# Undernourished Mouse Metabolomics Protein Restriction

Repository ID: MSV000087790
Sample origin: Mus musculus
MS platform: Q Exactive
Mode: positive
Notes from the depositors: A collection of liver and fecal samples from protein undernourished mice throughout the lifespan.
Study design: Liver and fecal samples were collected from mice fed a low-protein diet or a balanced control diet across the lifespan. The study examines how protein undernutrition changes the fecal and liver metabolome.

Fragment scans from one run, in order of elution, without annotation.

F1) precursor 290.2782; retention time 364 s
{"moz": [56.052, 57.072, 58.067, 60.046, 71.088, 74.062, 85.104, 86.062, 88.078, 109.069, 111.047, 118.090, 122.085, 169.091, 177.845, 238.878, 242.255, 272.267, 290.278],
 "int": [8, 7, 6, 2, 3, 9, 1, 1, 29, 1, 1, 6, 5, 2, 1, 1, 37, 2, 100]}

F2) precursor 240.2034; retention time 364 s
{"moz": [55.056, 57.035, 57.072, 67.056, 69.072, 79.057, 81.072, 83.088, 85.067, 93.073, 95.088, 97.068, 97.104, 105.073, 107.089, 109.105, 119.089, 121.105, 123.084, 123.120, 131.090, 135.121, 145.105, 177.170, 187.154, 205.165, 223.176, 240.203],
 "int": [15, 9, 4, 33, 13, 18, 54, 9, 3, 21, 100, 3, 4, 5, 15, 19, 4, 25, 4, 5, 6, 10, 5, 7, 20, 5, 24, 20]}

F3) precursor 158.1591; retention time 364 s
{"moz": [55.936, 56.051, 57.072, 69.072, 86.099, 102.058, 102.094, 112.115, 116.110, 128.955, 158.159],
 "int": [2, 2, 21, 2, 2, 1, 50, 4, 1, 2, 100]}

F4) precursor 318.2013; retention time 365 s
{"moz": [55.056, 57.035, 57.072, 67.056, 69.036, 69.072, 70.067, 81.073, 83.089, 85.068, 88.078, 95.052, 95.089, 97.068, 99.047, 102.094, 107.089, 109.068, 113.063, 121.105, 123.084, 167.111, 172.180, 256.271],
 "int": [18, 10, 22, 11, 9, 11, 36, 13, 8, 10, 44, 11, 9, 31, 10, 18, 10, 18, 35, 11, 23, 9, 8, 100]}

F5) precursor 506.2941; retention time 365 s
{"moz": [55.056, 67.056, 81.072, 83.088, 85.067, 93.073, 95.088, 97.067, 99.083, 105.073, 107.089, 109.104, 111.084, 119.089, 121.105, 123.120, 131.090, 133.105, 145.105, 147.122, 159.122, 171.122, 193.127, 199.154, 213.170, 241.202, 355.273, 373.284],
 "int": [17, 9, 20, 9, 8, 22, 32, 8, 10, 23, 26, 19, 8, 20, 19, 11, 16, 11, 16, 10, 20, 10, 9, 13, 14, 12, 94, 100]}

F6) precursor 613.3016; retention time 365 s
{"moz": [81.072, 93.073, 95.089, 105.073, 107.089, 119.089, 126.026, 133.105, 143.090, 145.106, 157.106, 159.122, 171.122, 183.123, 185.138, 199.154, 208.071, 209.139, 211.155, 213.170, 227.150, 227.185, 319.252, 337.263, 462.281, 480.292, 498.304, 516.315],
 "int": [11, 7, 12, 12, 12, 11, 84, 10, 7, 12, 13, 15, 9, 9, 11, 17, 15, 25, 8, 13, 19, 7, 22, 39, 100, 65, 43, 21]}

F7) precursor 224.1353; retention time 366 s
{"moz": [53.040, 56.944, 58.067, 60.083, 71.015, 77.041, 79.057, 91.057, 93.073, 95.052, 96.941, 97.972, 103.057, 105.048, 113.967, 119.053, 120.062, 121.069, 126.026, 131.978, 141.963, 155.980, 159.975, 165.060, 177.962, 200.979, 224.135],
 "int": [2, 2, 15, 11, 2, 2, 26, 20, 74, 5, 2, 3, 2, 3, 8, 6, 2, 24, 2, 3, 5, 4, 4, 37, 2, 4, 100]}

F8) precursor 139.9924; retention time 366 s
{"moz": [57.937, 58.067, 70.067, 80.871, 116.976],
 "int": [20, 13, 6, 6, 100]}

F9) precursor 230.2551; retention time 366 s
{"moz": [57.072, 58.067, 62.062, 71.088, 83.088, 85.104, 121.977, 132.829, 195.144, 212.243, 218.257, 230.255],
 "int": [16, 3, 10, 7, 1, 2, 1, 1, 1, 4, 1, 100]}

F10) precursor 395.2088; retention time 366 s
{"moz": [67.057, 79.057, 81.072, 107.053, 110.064, 120.085, 124.080, 134.064, 152.076, 174.097, 188.113, 198.097, 201.145, 212.114, 213.109, 214.116, 226.130, 229.141, 241.952, 253.142, 271.129, 271.154, 272.136, 273.130, 288.156, 289.163, 335.186, 395.208],
 "int": [4, 8, 3, 58, 3, 4, 4, 8, 8, 4, 3, 4, 8, 9, 4, 4, 7, 69, 3, 3, 11, 7, 8, 10, 9, 100, 5, 87]}

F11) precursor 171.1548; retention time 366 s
{"moz": [55.056, 66.979, 72.047, 83.088, 89.074, 93.073, 111.084, 171.155],
 "int": [22, 3, 100, 29, 84, 3, 3, 94]}

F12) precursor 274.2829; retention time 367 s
{"moz": [55.056, 57.072, 58.067, 67.057, 70.067, 71.088, 88.078, 102.095, 106.090, 164.118, 212.244, 256.271, 274.282],
 "int": [1, 7, 1, 1, 7, 3, 11, 2, 5, 1, 12, 3, 100]}

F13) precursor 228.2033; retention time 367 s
{"moz": [55.056, 57.072, 67.056, 69.072, 81.072, 83.088, 93.073, 95.088, 97.104, 105.073, 109.104, 111.084, 116.955, 117.963, 118.971, 119.089, 119.979, 121.105, 133.105, 141.988, 145.959, 149.136, 163.970, 175.153, 193.164, 210.163, 211.176, 228.203],
 "int": [39, 11, 53, 24, 59, 36, 11, 100, 23, 12, 48, 7, 15, 7, 30, 12, 46, 7, 17, 6, 10, 6, 26, 47, 32, 6, 9, 19]}

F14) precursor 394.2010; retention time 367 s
{"moz": [57.035, 67.056, 81.072, 85.926, 89.875, 95.088, 107.053, 109.105, 179.040, 189.118, 198.098, 199.092, 213.108, 215.069, 227.124, 229.140, 243.155, 258.108, 259.115, 272.124, 273.131, 277.226, 287.148, 288.155, 301.163, 321.169, 335.185, 394.200],
 "int": [3, 4, 5, 3, 3, 3, 5, 4, 3, 4, 6, 5, 5, 3, 7, 10, 3, 6, 7, 10, 17, 6, 7, 27, 4, 20, 10, 100]}

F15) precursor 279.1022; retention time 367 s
{"moz": [57.072, 67.056, 79.057, 81.072, 95.052, 95.088, 149.028, 171.041, 173.057, 201.052, 211.009, 219.064, 267.978, 279.102],
 "int": [2, 3, 2, 5, 2, 3, 39, 2, 5, 28, 2, 37, 2, 100]}

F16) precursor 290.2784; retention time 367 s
{"moz": [56.051, 57.072, 58.067, 60.046, 71.088, 74.062, 83.119, 85.104, 86.063, 88.078, 95.052, 109.068, 118.090, 122.085, 169.091, 242.255, 272.266, 290.278],
 "int": [10, 8, 6, 2, 4, 10, 1, 1, 1, 33, 1, 1, 6, 6, 2, 39, 2, 100]}

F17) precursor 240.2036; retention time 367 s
{"moz": [55.056, 57.036, 57.072, 67.056, 69.072, 79.057, 81.072, 83.088, 91.057, 93.073, 95.088, 97.068, 97.104, 105.073, 107.089, 109.105, 119.089, 121.105, 123.084, 131.089, 135.121, 145.106, 175.154, 177.169, 187.154, 205.165, 223.176, 240.203],
 "int": [15, 9, 5, 42, 15, 17, 59, 17, 5, 26, 100, 4, 9, 6, 16, 23, 4, 33, 5, 7, 10, 9, 4, 8, 21, 5, 40, 22]}

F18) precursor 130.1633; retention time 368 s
{"moz": [57.072, 66.960, 74.026, 74.099, 78.001, 84.047, 84.083, 85.067, 86.099, 87.007, 88.115, 96.012, 113.967, 130.163],
 "int": [9, 1, 7, 10, 6, 2, 3, 1, 4, 16, 48, 2, 5, 100]}

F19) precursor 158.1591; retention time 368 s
{"moz": [55.936, 56.051, 57.072, 102.094, 112.115, 116.111, 158.159],
 "int": [1, 2, 24, 48, 2, 2, 100]}

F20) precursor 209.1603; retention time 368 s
{"moz": [55.056, 57.072, 67.056, 67.937, 68.999, 69.072, 82.965, 83.088, 91.057, 93.073, 95.089, 97.031, 107.089, 111.084, 125.063, 125.099, 131.089, 153.096, 181.164, 209.160],
 "int": [3, 24, 3, 2, 2, 4, 2, 3, 3, 3, 4, 3, 2, 3, 2, 5, 3, 12, 2, 100]}

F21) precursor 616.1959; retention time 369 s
{"moz": [73.090, 91.057, 93.073, 95.088, 105.074, 107.089, 121.150, 123.085, 126.026, 158.110, 159.121, 209.139, 287.299, 327.939, 338.263, 462.280, 463.285, 464.282, 465.283, 468.119, 482.135, 483.143, 497.157, 498.165, 557.180, 558.183, 596.602, 616.196],
 "int": [1, 1, 1, 1, 1, 1, 1, 1, 2, 1, 1, 2, 1, 1, 1, 1, 1, 2, 2, 3, 2, 6, 13, 23, 42, 1, 1, 100]}

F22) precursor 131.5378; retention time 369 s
{"moz": [69.072, 79.001, 86.099, 88.007, 97.013, 115.968, 116.975],
 "int": [5, 8, 100, 72, 32, 14, 4]}

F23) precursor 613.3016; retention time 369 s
{"moz": [81.072, 93.073, 95.089, 105.073, 107.089, 119.089, 126.026, 131.090, 133.105, 143.090, 145.106, 157.106, 159.122, 171.122, 183.123, 185.138, 199.154, 208.070, 209.139, 213.171, 227.150, 227.186, 319.251, 337.263, 462.281, 480.292, 498.303, 516.314],
 "int": [9, 9, 9, 10, 10, 11, 73, 7, 9, 8, 13, 13, 11, 9, 9, 8, 12, 13, 25, 10, 15, 7, 22, 34, 100, 57, 42, 16]}

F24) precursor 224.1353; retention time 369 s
{"moz": [53.040, 56.046, 56.944, 58.067, 60.083, 72.939, 77.041, 79.057, 91.057, 93.073, 95.052, 96.941, 97.972, 103.057, 105.048, 113.967, 119.053, 121.069, 141.963, 155.979, 159.974, 165.060, 177.962, 200.979, 224.135],
 "int": [2, 1, 2, 17, 10, 2, 3, 21, 21, 70, 4, 2, 3, 3, 4, 9, 9, 29, 4, 4, 5, 42, 2, 4, 100]}

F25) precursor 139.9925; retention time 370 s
{"moz": [57.937, 58.067, 70.067, 116.976],
 "int": [35, 13, 6, 100]}

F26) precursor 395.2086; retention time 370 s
{"moz": [79.057, 106.068, 107.052, 120.085, 124.080, 134.064, 152.075, 174.097, 188.112, 198.097, 201.108, 201.146, 212.114, 213.109, 214.117, 226.130, 229.141, 243.156, 271.127, 271.152, 272.136, 273.131, 274.136, 288.156, 289.163, 322.173, 335.187, 395.207],
 "int": [6, 3, 57, 3, 3, 6, 8, 5, 5, 3, 3, 7, 4, 5, 4, 4, 67, 3, 5, 8, 4, 9, 3, 12, 100, 3, 3, 82]}

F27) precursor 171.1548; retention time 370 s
{"moz": [55.056, 72.047, 83.088, 89.074, 100.115, 111.084, 130.926, 161.843, 171.154],
 "int": [18, 100, 24, 81, 6, 4, 3, 3, 99]}

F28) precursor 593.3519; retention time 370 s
{"moz": [67.056, 96.084, 120.084, 124.080, 136.080, 136.115, 137.987, 138.096, 164.076, 180.107, 212.137, 291.869, 303.145, 303.179, 343.176, 344.183, 468.263],
 "int": [3, 2, 4, 24, 7, 3, 2, 8, 5, 100, 3, 2, 3, 60, 9, 7, 10]}

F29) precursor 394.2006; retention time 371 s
{"moz": [67.056, 79.057, 83.088, 93.073, 107.052, 125.100, 198.097, 199.092, 213.108, 227.124, 229.140, 243.156, 245.136, 259.115, 272.123, 273.132, 273.161, 277.225, 287.149, 288.155, 293.174, 295.235, 301.163, 319.153, 321.168, 335.185, 379.174, 394.200],
 "int": [3, 3, 2, 2, 4, 2, 7, 2, 7, 6, 11, 5, 2, 3, 6, 18, 2, 4, 8, 24, 3, 2, 3, 2, 16, 9, 4, 100]}

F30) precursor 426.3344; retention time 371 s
{"moz": [55.056, 67.056, 79.057, 81.072, 93.073, 95.089, 105.073, 107.089, 109.105, 119.089, 121.105, 131.090, 133.105, 145.106, 147.121, 157.106, 159.122, 161.137, 185.138, 199.153, 213.170, 227.187, 229.187, 239.187, 247.198, 337.262, 355.274, 373.284],
 "int": [5, 5, 5, 10, 6, 11, 11, 12, 6, 10, 4, 5, 8, 12, 8, 5, 10, 5, 5, 7, 10, 5, 10, 5, 5, 5, 100, 58]}

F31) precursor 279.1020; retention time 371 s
{"moz": [57.072, 62.031, 67.056, 81.072, 93.073, 95.052, 95.088, 109.104, 123.121, 124.090, 149.028, 173.057, 201.052, 204.048, 219.064, 279.102],
 "int": [3, 2, 6, 6, 3, 3, 6, 2, 2, 2, 40, 4, 25, 2, 41, 100]}

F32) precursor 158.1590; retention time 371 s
{"moz": [55.936, 56.051, 57.072, 102.095, 112.116, 116.111, 128.954, 158.159],
 "int": [1, 1, 19, 48, 3, 1, 1, 100]}

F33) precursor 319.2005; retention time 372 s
{"moz": [55.056, 67.056, 69.072, 81.072, 93.073, 95.088, 97.104, 107.089, 109.105, 119.089, 121.105, 125.100, 137.100, 149.101, 165.096, 175.117, 177.097, 189.097, 191.112, 199.117, 203.113, 205.128, 255.182, 273.156, 273.194, 283.177, 301.189, 319.201],
 "int": [7, 5, 5, 5, 7, 4, 5, 5, 6, 3, 4, 7, 13, 18, 100, 4, 12, 8, 5, 5, 27, 5, 3, 6, 4, 23, 33, 13]}

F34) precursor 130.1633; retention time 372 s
{"moz": [57.072, 61.976, 74.026, 74.099, 78.001, 84.083, 86.099, 87.007, 88.115, 113.967, 130.163],
 "int": [9, 1, 5, 13, 4, 3, 1, 18, 51, 3, 100]}

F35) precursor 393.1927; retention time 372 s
{"moz": [67.057, 79.057, 81.072, 95.088, 107.052, 112.891, 119.090, 243.157, 244.127, 245.136, 287.147, 299.064, 299.148, 319.155, 393.192],
 "int": [6, 7, 10, 6, 16, 6, 7, 17, 7, 9, 29, 38, 15, 7, 100]}

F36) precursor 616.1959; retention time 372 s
{"moz": [59.059, 67.057, 81.073, 91.057, 93.073, 94.915, 95.088, 107.089, 118.160, 126.026, 145.107, 211.047, 227.150, 294.072, 462.283, 464.283, 465.284, 483.141, 497.156, 498.166, 538.086, 557.180, 616.195],
 "int": [1, 2, 2, 2, 3, 2, 3, 2, 2, 6, 2, 2, 3, 2, 3, 3, 3, 4, 9, 22, 3, 33, 100]}

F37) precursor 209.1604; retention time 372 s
{"moz": [55.056, 57.072, 62.088, 68.999, 69.072, 70.911, 81.073, 83.052, 83.088, 93.073, 103.045, 107.089, 109.068, 111.084, 123.120, 125.100, 135.084, 153.095, 167.111, 209.160],
 "int": [3, 24, 1, 3, 2, 2, 2, 1, 2, 3, 1, 2, 1, 2, 1, 3, 2, 11, 2, 100]}

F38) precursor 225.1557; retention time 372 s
{"moz": [51.914, 57.072, 58.067, 69.072, 79.057, 81.072, 93.073, 94.076, 95.088, 97.067, 100.115, 109.068, 114.960, 116.975, 117.983, 120.057, 122.072, 125.871, 127.080, 141.000, 161.975, 166.064, 177.096, 195.109, 210.132, 225.156],
 "int": [1, 6, 2, 2, 6, 3, 6, 8, 3, 2, 2, 3, 5, 4, 11, 2, 4, 2, 2, 2, 7, 5, 2, 3, 4, 100]}

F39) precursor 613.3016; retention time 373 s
{"moz": [81.072, 93.073, 95.088, 105.073, 107.089, 119.089, 126.026, 131.090, 133.105, 145.106, 147.121, 157.106, 159.122, 171.122, 185.138, 199.154, 208.070, 209.139, 211.155, 213.170, 227.150, 227.186, 319.252, 337.263, 462.281, 480.292, 498.303, 516.315],
 "int": [10, 8, 9, 11, 11, 10, 63, 7, 7, 10, 7, 10, 11, 6, 9, 16, 14, 21, 6, 11, 16, 11, 21, 37, 100, 61, 40, 16]}

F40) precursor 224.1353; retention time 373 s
{"moz": [53.040, 56.944, 58.067, 60.083, 72.939, 77.041, 79.057, 91.057, 93.073, 95.052, 97.972, 103.057, 105.048, 113.967, 119.053, 121.069, 131.978, 141.963, 155.979, 159.974, 165.060, 177.962, 200.979, 224.135],
 "int": [3, 2, 15, 7, 2, 3, 21, 17, 70, 5, 2, 3, 4, 7, 8, 24, 3, 4, 3, 3, 38, 2, 2, 100]}

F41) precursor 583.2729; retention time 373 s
{"moz": [104.894, 126.025, 189.992, 198.819, 209.114, 210.121, 213.107, 225.109, 227.124, 237.109, 238.117, 269.137, 279.121, 289.842, 297.132, 299.148, 302.800, 583.272],
 "int": [3, 4, 3, 3, 19, 9, 4, 7, 4, 8, 7, 9, 5, 4, 92, 7, 4, 100]}

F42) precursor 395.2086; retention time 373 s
{"moz": [79.057, 93.073, 95.088, 107.052, 109.068, 124.080, 134.064, 152.075, 174.097, 188.112, 198.099, 200.100, 201.144, 212.113, 213.109, 214.116, 226.130, 229.140, 229.163, 243.157, 271.129, 271.152, 272.137, 273.132, 288.156, 289.164, 289.196, 395.207],
 "int": [8, 4, 3, 61, 3, 5, 9, 10, 3, 5, 3, 3, 4, 5, 3, 5, 4, 60, 4, 4, 7, 7, 7, 8, 11, 100, 5, 88]}

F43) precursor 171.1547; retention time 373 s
{"moz": [55.056, 64.041, 72.047, 74.026, 77.958, 83.088, 89.074, 93.073, 100.115, 111.084, 148.982, 171.154],
 "int": [24, 3, 100, 4, 3, 27, 80, 4, 7, 5, 4, 88]}

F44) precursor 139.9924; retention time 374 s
{"moz": [57.937, 58.067, 83.063, 116.976],
 "int": [24, 18, 6, 100]}

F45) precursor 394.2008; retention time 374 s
{"moz": [55.056, 67.056, 71.088, 79.057, 81.072, 85.067, 91.057, 97.068, 105.073, 107.052, 107.089, 125.100, 189.118, 198.097, 213.109, 227.124, 229.141, 272.125, 273.131, 277.225, 287.148, 288.155, 301.162, 321.170, 335.186, 379.179, 394.200],
 "int": [6, 5, 3, 5, 9, 3, 4, 3, 4, 6, 4, 6, 4, 8, 10, 7, 11, 7, 23, 5, 7, 31, 4, 22, 8, 7, 100]}

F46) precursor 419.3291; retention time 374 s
{"moz": [57.072, 71.088, 82.072, 85.104, 127.152, 149.028, 350.705, 352.342],
 "int": [44, 100, 6, 58, 6, 77, 5, 5]}

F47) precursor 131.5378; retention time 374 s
{"moz": [69.072, 79.001, 86.099, 88.007, 97.012, 115.968, 116.976],
 "int": [6, 4, 100, 75, 29, 12, 4]}

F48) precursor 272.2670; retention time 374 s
{"moz": [55.056, 56.051, 57.072, 60.046, 67.056, 69.072, 71.881, 79.057, 81.072, 82.068, 83.088, 93.072, 95.088, 97.104, 100.079, 107.089, 109.105, 121.105, 195.143, 224.244, 236.245, 254.255, 255.129],
 "int": [12, 15, 6, 2, 10, 11, 2, 6, 7, 6, 6, 5, 12, 3, 3, 4, 5, 4, 5, 11, 7, 100, 3]}

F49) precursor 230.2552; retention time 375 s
{"moz": [57.072, 58.067, 62.062, 71.088, 98.892, 105.027, 155.075, 212.244, 213.155, 230.255],
 "int": [20, 80, 10, 5, 2, 2, 2, 5, 3, 100]}

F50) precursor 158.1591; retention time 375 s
{"moz": [55.936, 56.051, 57.072, 57.951, 58.067, 69.072, 86.099, 90.084, 102.095, 112.108, 112.115, 117.963, 128.954, 158.159],
 "int": [6, 8, 23, 2, 2, 4, 4, 3, 56, 3, 16, 3, 5, 100]}

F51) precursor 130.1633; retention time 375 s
{"moz": [57.072, 70.067, 74.026, 74.099, 78.001, 84.083, 86.099, 87.007, 88.115, 99.966, 113.967, 130.163],
 "int": [9, 2, 5, 10, 4, 3, 3, 21, 44, 1, 3, 100]}
